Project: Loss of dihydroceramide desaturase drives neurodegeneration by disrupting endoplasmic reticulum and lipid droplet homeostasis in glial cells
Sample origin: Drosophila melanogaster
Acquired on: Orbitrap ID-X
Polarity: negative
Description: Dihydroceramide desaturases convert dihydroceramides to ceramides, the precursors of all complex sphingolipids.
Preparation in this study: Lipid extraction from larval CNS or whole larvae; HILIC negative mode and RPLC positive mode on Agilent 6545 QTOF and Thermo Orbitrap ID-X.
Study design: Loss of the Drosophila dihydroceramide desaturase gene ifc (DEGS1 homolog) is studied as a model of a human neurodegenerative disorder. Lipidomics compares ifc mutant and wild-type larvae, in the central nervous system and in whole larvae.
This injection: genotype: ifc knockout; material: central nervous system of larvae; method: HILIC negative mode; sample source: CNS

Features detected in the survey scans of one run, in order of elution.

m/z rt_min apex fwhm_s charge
178.051 0.15 7.9e3 8 -
95.980 0.18 2.6e4 29 -
90.010 0.18 1.9e4 45 -
135.943 0.18 1.5e4 5 -
96.969 0.18 1.5e4 5 -
194.903 0.18 1.3e4 9 -
157.052 0.18 1.3e4 39 -
109.942 0.18 1.1e4 5 -
135.045 0.18 1.1e4 5 -
112.984 0.18 1.0e4 5 -
276.932 0.18 1.0e4 16 -
173.496 0.18 8.8e3 7 -
110.025 0.18 8.2e3 8 -
136.943 0.18 8.2e3 24 -
172.063 0.18 8.1e3 15 -
111.020 0.18 7.9e3 9 -
109.041 0.18 7.7e3 5 -
336.328 0.18 7.7e3 5 -
92.022 0.18 7.6e3 38 -
170.997 0.18 7.5e3 7 -
130.041 0.18 7.1e3 9 -
82.030 0.18 7.1e3 13 -
76.969 0.18 7.0e3 18 -
139.007 0.18 6.9e3 7 -
118.041 0.18 6.6e3 27 -
269.212 0.18 6.6e3 16 -
114.933 0.18 6.5e3 5 -
136.052 0.18 6.5e3 13 -
93.019 0.18 6.5e3 18 -
101.061 0.18 6.4e3 9 -
187.097 0.18 6.0e3 5 -
108.021 0.18 5.8e3 9 -
75.009 0.18 5.7e3 7 -
306.077 0.18 5.6e3 20 -
140.012 0.18 5.6e3 11 -
255.227 0.18 5.6e3 7 -
148.051 0.18 5.5e3 9 -
112.004 0.18 5.4e3 38 -
136.892 0.18 5.3e3 7 -
142.041 0.18 5.3e3 7 -
